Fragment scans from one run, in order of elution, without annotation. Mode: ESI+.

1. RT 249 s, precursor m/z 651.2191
- +++, >33%: 337.1044 347.0760
- ++, 8-33%: 127.0400 338.1099 348.0807

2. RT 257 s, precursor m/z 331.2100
- +++, >33%: 149.0609 331.2091
- ++, 8-33%: 105.0343 150.0646

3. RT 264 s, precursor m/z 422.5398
- +++, >33%: 131.0030 149.0116 167.0238
- ++, 8-33%: 112.9923 152.9972

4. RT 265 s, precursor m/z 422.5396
- +++, >33%: 131.0027 149.0123 167.0247
- ++, 8-33%: 100.9948 223.0548

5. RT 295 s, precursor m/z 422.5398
- +++, >33%: 100.9922 131.0051 149.0129 167.0235

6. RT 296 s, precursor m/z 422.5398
- +++, >33%: 131.0027 149.0125
- ++, 8-33%: 167.0234 297.9928

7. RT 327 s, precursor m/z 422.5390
- +++, >33%: 131.0028 149.0130 167.0268 376.5157
- ++, 8-33%: 298.4935

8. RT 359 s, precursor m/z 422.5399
- +++, >33%: 131.0015 149.0127 167.0242 365.0995
- ++, 8-33%: 203.0555 377.0165

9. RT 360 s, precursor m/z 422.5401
- +++, >33%: 131.0022 149.0148 167.0221
- ++, 8-33%: 276.9933 365.1002

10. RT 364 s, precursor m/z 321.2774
- +++, >33%: 209.1519
- ++, 8-33%: 210.1545 321.2763
- +, <8%: 139.0732

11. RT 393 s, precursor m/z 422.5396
- +++, >33%: 131.0029 149.0125 167.0260
- ++, 8-33%: 393.9779

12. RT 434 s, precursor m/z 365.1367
- +++, >33%: 203.0534 365.1367
- +, <8%: 105.0378 185.0444

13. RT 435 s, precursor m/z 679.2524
- +++, >33%: 337.1058 365.1367
- ++, 8-33%: 338.1086 366.1413

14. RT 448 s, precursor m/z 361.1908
- +++, >33%: 361.1899
- ++, 8-33%: 105.0340 203.0533
- +, <8%: 163.0752 177.0063 182.0363 200.0423 215.0207

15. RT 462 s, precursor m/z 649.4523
- +++, >33%: 337.1043 649.4494
- ++, 8-33%: 338.1100

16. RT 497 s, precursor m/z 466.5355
- +++, >33%: 466.5358
- ++, 8-33%: 223.0639 224.0644 225.0431 226.0467 299.0635 300.0643 301.0615 356.0727
- +, <8%: 227.0372 270.3125 281.0461 282.0497 284.0386 285.0138 286.0080

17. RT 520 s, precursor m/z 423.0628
- +++, >33%: 203.0537 365.1073
- ++, 8-33%: 171.1393 180.9921 185.0434 366.1068

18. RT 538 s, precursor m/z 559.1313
- +++, >33%: 559.1296
- ++, 8-33%: 223.0630 301.0647 357.0632
- +, <8%: 224.0606 225.0552 226.0410 227.0415 285.0166 287.0096 300.0670 337.1059 355.0659 356.0692 365.1099

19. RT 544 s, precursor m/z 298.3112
- +++, >33%: 298.3112
- ++, 8-33%: 256.2628

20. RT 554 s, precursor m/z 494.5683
- +++, >33%: 494.5663
- ++, 8-33%: 365.1080 492.5584
- +, <8%: 242.2850

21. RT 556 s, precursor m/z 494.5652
- +++, >33%: 494.5655
- ++, 8-33%: 365.0993
- +, <8%: 492.5521

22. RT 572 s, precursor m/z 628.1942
- +++, >33%: 223.0645 225.0444 285.0129 299.0629 355.0699 356.0716
- ++, 8-33%: 224.0620 267.0001 281.0489 287.0056 300.0667 301.0613 357.0665 359.0280 365.1061 371.1059 373.0866 445.1167

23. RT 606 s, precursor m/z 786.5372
- +++, >33%: 184.0742 786.5387
- ++, 8-33%: 365.1063 784.5843
- +, <8%: 185.0750

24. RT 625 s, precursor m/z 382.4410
- +++, >33%: 382.4420
- +, <8%: 147.0807

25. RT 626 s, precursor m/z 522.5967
- +++, >33%: 522.5992
- +, <8%: 365.1089

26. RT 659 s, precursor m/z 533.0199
- +++, >33%: 365.1064
- ++, 8-33%: 185.0429 203.0533 366.1086

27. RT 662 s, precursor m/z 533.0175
- +++, >33%: 365.1071
- ++, 8-33%: 185.0434 203.0532 366.1095

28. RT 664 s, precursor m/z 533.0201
- +++, >33%: 365.1067
- ++, 8-33%: 185.0414 203.0538 366.1106

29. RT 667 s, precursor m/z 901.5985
- +++, >33%: 901.5951
- ++, 8-33%: 365.1064
- +, <8%: 87.0452 200.1235 229.1390 337.1012 338.1072 359.2174 366.1071 417.2479 475.2875 533.3309 534.3319 591.3694 649.4020 707.4418 823.5502 899.6013

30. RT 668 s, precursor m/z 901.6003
- +++, >33%: 901.5962
- ++, 8-33%: 365.1073
- +, <8%: 115.0658 185.0414 200.1225 203.1257 337.1045 338.1114 366.1078 417.2451 475.2893 533.3243 591.3716 649.4099 707.4543 708.4538 879.0974 899.1214

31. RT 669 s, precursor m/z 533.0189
- +++, >33%: 365.1067 531.4862
- ++, 8-33%: 185.0430 203.0537 366.1089

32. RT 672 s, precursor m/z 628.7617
- +++, >33%: 365.1064 628.7582
- ++, 8-33%: 621.4192
- +, <8%: 203.0492 366.1130 474.3126 586.4432

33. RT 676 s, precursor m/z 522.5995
- +++, >33%: 522.5990
- ++, 8-33%: 284.2949 365.1104
- +, <8%: 185.0454 190.9043 256.2645 270.2808 506.5283 507.5382 520.5764

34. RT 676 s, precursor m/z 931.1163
- +++, >33%: 365.1072 931.1183
- +, <8%: 200.1162 287.1813 337.1012 366.1064 417.2503 423.0678 475.2850 533.3279 534.3328 591.3744 649.4091 707.4575 765.4958 823.5348 882.5942 928.6377

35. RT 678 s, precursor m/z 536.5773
- +++, >33%: 203.0534 365.1064 536.5776
- ++, 8-33%: 185.0425 282.2788 366.1081
- +, <8%: 186.0445 204.0544 284.2966 299.3082 336.8032 367.1130 381.7978 415.8080 426.7969 453.7901 489.8061 534.5577

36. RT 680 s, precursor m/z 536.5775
- +++, >33%: 365.1068 366.1097 536.5779
- ++, 8-33%: 185.0444 203.0539 282.2804 367.1125 381.8007
- +, <8%: 204.0586 283.2843 284.2942 285.2921 318.7932 336.7972 337.1046 426.7931 492.5518 534.5580

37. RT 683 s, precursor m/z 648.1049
- +++, >33%: 337.1052 648.1066
- ++, 8-33%: 338.1080 365.1063
- +, <8%: 366.1114

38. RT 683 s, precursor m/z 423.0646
- +++, >33%: 203.0541 365.1071
- ++, 8-33%: 185.0422 200.2018 228.2328 256.2639 366.1117
- +, <8%: 102.0923 204.0564 421.2292

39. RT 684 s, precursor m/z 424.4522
- +++, >33%: 424.4525
- ++, 8-33%: 200.2014 365.1072
- +, <8%: 88.0773 102.0895 185.0426 201.2027 203.0533 228.2329 229.2355 256.2641 257.2706 284.2968 365.0329 366.1094

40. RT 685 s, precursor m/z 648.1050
- +++, >33%: 337.1060 648.1057
- ++, 8-33%: 338.1082 365.1037
- +, <8%: 366.1094

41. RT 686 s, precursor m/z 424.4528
- +++, >33%: 203.0541 365.1058 424.4519
- ++, 8-33%: 185.0420 366.1145
- +, <8%: 152.9918 172.1703 180.9899 200.2024 204.0578 256.2675 367.1039

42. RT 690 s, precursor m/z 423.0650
- +++, >33%: 203.0537 365.1068
- ++, 8-33%: 185.0426 204.0538 366.1114 421.2313

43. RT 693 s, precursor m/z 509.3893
- +++, >33%: 509.3876
- ++, 8-33%: 235.1232 418.3344 506.5704 507.3283
- +, <8%: 221.1210 325.1659 366.1117

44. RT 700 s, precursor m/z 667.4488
- +++, >33%: 365.1061 667.4490
- +, <8%: 82.9486 90.9761 203.0540 337.1001 366.1097 417.2411 452.2852 475.2863 536.5775 537.5768 591.3650 592.3762 651.4396

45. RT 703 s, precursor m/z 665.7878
- +++, >33%: 365.1048
- ++, 8-33%: 136.0652 158.9668 203.0562 226.9528 311.2938 366.1129 438.2863 496.3344 501.3077 621.4164 651.4354 652.1068

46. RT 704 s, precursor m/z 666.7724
- +++, >33%: 365.1068 666.7714
- ++, 8-33%: 185.0435 203.0544 389.2567 495.2670 536.5734 537.5823 551.3384
- +, <8%: 90.9769 366.1120 380.2460 439.2068 467.3145 496.2656 505.3346 552.3346 607.3874

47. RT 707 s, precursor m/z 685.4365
- +++, >33%: 685.4362
- +, <8%: 609.3985

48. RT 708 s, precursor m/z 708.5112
- +++, >33%: 365.1085 495.2683 551.3291 552.3323 607.3926 608.3961 663.4542 664.4556
- ++, 8-33%: 439.2044 496.2721 609.3975 665.4592
- +, <8%: 553.3387 708.5045

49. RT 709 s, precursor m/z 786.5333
- +++, >33%: 124.0878
- ++, 8-33%: 125.0845 365.1042 551.3308 607.3915 663.4543 664.4582
- +, <8%: 122.0980 123.0933 126.0860 495.2679 552.3319 608.3981

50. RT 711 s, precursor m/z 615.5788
- +++, >33%: 615.5807
- ++, 8-33%: 365.1064
- +, <8%: 135.0033 203.0547 337.1014

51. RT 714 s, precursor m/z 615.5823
- +++, >33%: 615.5817
- ++, 8-33%: 365.1044
- +, <8%: 135.0057 185.0436 203.0555 337.1037 366.1065 559.5210

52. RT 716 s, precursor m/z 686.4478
- +++, >33%: 686.4493
- ++, 8-33%: 365.1056
- +, <8%: 87.0441 203.0566 207.0247 394.2474 417.2523 423.2640 452.2787 475.2859 481.7995 533.3368 539.3577 559.5184 670.7808 671.1114 671.4467 671.7835

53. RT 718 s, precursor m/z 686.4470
- +++, >33%: 686.4493
- ++, 8-33%: 365.1061
- +, <8%: 337.1131 365.2195 417.2426 559.5198 560.5227 670.7767 671.1165 683.4269

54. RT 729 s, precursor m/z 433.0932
- +++, >33%: 203.0535 365.1070
- ++, 8-33%: 185.0421 366.1099

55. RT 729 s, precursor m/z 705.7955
- +++, >33%: 365.1064 705.7968
- ++, 8-33%: 203.0553 366.1120
- +, <8%: 185.0459 226.9549 337.1081

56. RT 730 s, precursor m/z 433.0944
- +++, >33%: 203.0539 365.1051
- ++, 8-33%: 185.0438 366.1129
- +, <8%: 204.0584

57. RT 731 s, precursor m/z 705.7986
- +++, >33%: 365.1062 705.7977
- ++, 8-33%: 203.0514
- +, <8%: 185.0453 366.1137

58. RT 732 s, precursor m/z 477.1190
- +++, >33%: 203.0529 365.1062
- ++, 8-33%: 135.0047 185.0443 204.0508 337.1067 366.1070 475.3281

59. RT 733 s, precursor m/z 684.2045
- +++, >33%: 167.0556 239.0949 355.0712 359.0291 360.0295 365.1084 429.0876
- ++, 8-33%: 149.0457 225.0442 285.0128 299.0652 341.0170 356.0725 357.0687 361.0288 418.9961 430.0839 431.0861

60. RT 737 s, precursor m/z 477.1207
- +++, >33%: 203.0537 365.1070
- ++, 8-33%: 135.0041 185.0399 366.1093

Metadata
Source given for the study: food fermentation metagenome
Acquired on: maXis
Study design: Untargeted LC-MS/MS metabolomics of commercial and homemade fermented beverages and related liquid foods (beer, wine, kombucha, spirits, kefir and others) from the Global FoodOmics project. Samples differ by product type and there is no experimental intervention.
Preparation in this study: Ethanol extraction of fermented liquids; C18 reversed-phase UHPLC, Bruker maXis Impact, positive polarity LC-MS/MS.
Sample: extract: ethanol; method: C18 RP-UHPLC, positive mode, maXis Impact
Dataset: GFOP - Food - Plate3 fermentedLQ
